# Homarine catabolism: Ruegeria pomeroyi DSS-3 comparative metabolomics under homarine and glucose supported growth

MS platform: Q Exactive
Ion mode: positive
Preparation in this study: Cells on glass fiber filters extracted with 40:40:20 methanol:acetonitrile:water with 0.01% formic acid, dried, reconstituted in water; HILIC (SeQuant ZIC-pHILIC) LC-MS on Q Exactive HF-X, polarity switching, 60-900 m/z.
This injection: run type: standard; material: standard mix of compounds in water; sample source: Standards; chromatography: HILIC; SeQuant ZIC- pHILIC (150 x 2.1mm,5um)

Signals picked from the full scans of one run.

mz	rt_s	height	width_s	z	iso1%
106.087	138	1.3e5	266	-	-
236.149	138	1.2e5	5	-	-
235.055	138	1.1e5	7	-	-
424.161	138	8.9e4	5	-	-
423.124	138	7.2e4	9	-	-
396.223	138	2.4e4	7	-	-
251.029	138	2.1e4	4	-	-
62.061	139	1.6e5	183	-	-
119.090	139	1.5e5	145	-	-
172.116	139	1.2e5	38	-	-
166.065	139	2.7e4	44	-	-
445.106	139	2.5e4	6	-	-
211.169	139	2.3e4	57	-	-
139.018	139	6.7e4	39	-	-
300.102	139	6.7e4	18	-	-
141.051	139	2.3e4	29	-	-
86.097	139	2.1e4	58	-	-
165.147	140	2.3e4	46	-	-
180.044	141	2.7e4	20	-	-
245.042	141	2.3e4	30	-	-
156.138	141	2.1e4	56	-	-
123.041	142	1.4e5	39	1	12
509.185	142	3.9e4	24	-	-
199.169	142	3.0e4	59	-	-
452.159	142	2.1e4	7	-	-
300.092	143	2.5e5	25	1	15
366.212	143	1.4e5	19	1	16
335.134	143	8.9e4	14	-	-
249.014	143	2.8e4	20	-	-
147.080	143	2.4e4	14	-	-
132.074	143	2.1e4	12	-	-
233.040	144	1.3e5	25	-	-
443.090	144	2.8e4	15	-	-
338.181	145	2.1e5	15	1	15
380.191	145	1.8e5	13	1	19
321.154	145	5.8e4	13	-	-
393.187	145	5.3e4	14	-	-
255.021	145	2.2e4	15	-	-
218.111	145	2.1e4	11	-	-
352.160	146	2.7e5	15	1	21
88.076	146	2.5e5	106	-	-
131.070	146	2.4e5	16	-	-
373.089	146	4.1e4	13	-	-
379.207	147	6.4e4	15	-	-
440.156	147	3.2e4	25	-	-
424.217	147	2.3e4	19	-	-
233.102	147	2.2e4	15	-	-
176.092	148	9.1e4	13	-	-
133.064	148	2.5e4	19	-	-
159.065	148	2.5e4	14	-	-
217.107	149	1.2e5	21	-	-
194.079	149	4.5e4	10	-	-
444.127	149	3.1e4	17	-	-
154.086	150	2.6e5	11	1	8
126.092	150	1.4e5	14	-	-
227.053	150	2.2e4	9	-	-
144.927	151	2.5e4	21	-	-
222.097	152	3.9e4	11	-	-
95.050	152	2.2e4	15	-	-
154.098	153	9.8e4	23	-	-
79.022	153	2.7e4	13	-	-
319.169	153	2.4e4	27	-	-
231.134	155	2.1e4	19	-	-
318.166	157	1.4e5	27	-	-
225.109	158	4.5e4	40	-	-
340.148	158	4.2e4	25	-	-
250.051	160	1.2e5	59	-	-
60.058	160	7.6e4	11	-	-
235.081	160	4.9e4	76	-	-
198.124	161	2.3e4	14	-	-
236.073	163	3.9e4	39	-	-
475.130	164	4.4e4	38	-	-
476.168	165	1.6e5	37	-	-
287.061	165	1.1e5	41	1	20
109.102	166	2.3e4	57	-	-
133.063	167	2.5e4	9	-	-
234.185	169	3.2e4	59	-	-
529.152	169	3.2e4	24	-	-
303.035	169	2.8e4	44	-	-
168.077	170	2.2e4	43	-	-
243.098	172	8.8e4	32	-	-
485.188	172	4.6e4	24	-	-
216.067	172	4.1e4	30	-	-
477.171	174	4.0e4	33	-	-
350.057	174	2.5e4	30	-	-
265.080	175	1.7e5	34	1	14
507.170	175	3.5e4	28	-	-
394.171	177	4.5e4	38	-	-
286.070	178	3.2e4	33	-	-
167.093	179	5.4e4	28	-	-
150.077	180	2.6e4	23	-	-
96.056	180	2.3e4	21	-	-
680.480	181	3.2e4	49	1	65
128.054	181	3.0e4	26	-	-
288.290	188	2.8e4	51	-	-
209.154	188	2.5e4	11	-	-
162.111	188	2.2e4	19	-	-
275.175	189	2.5e4	10	-	-
383.400	189	2.3e4	50	-	-
244.191	189	2.1e4	48	-	-
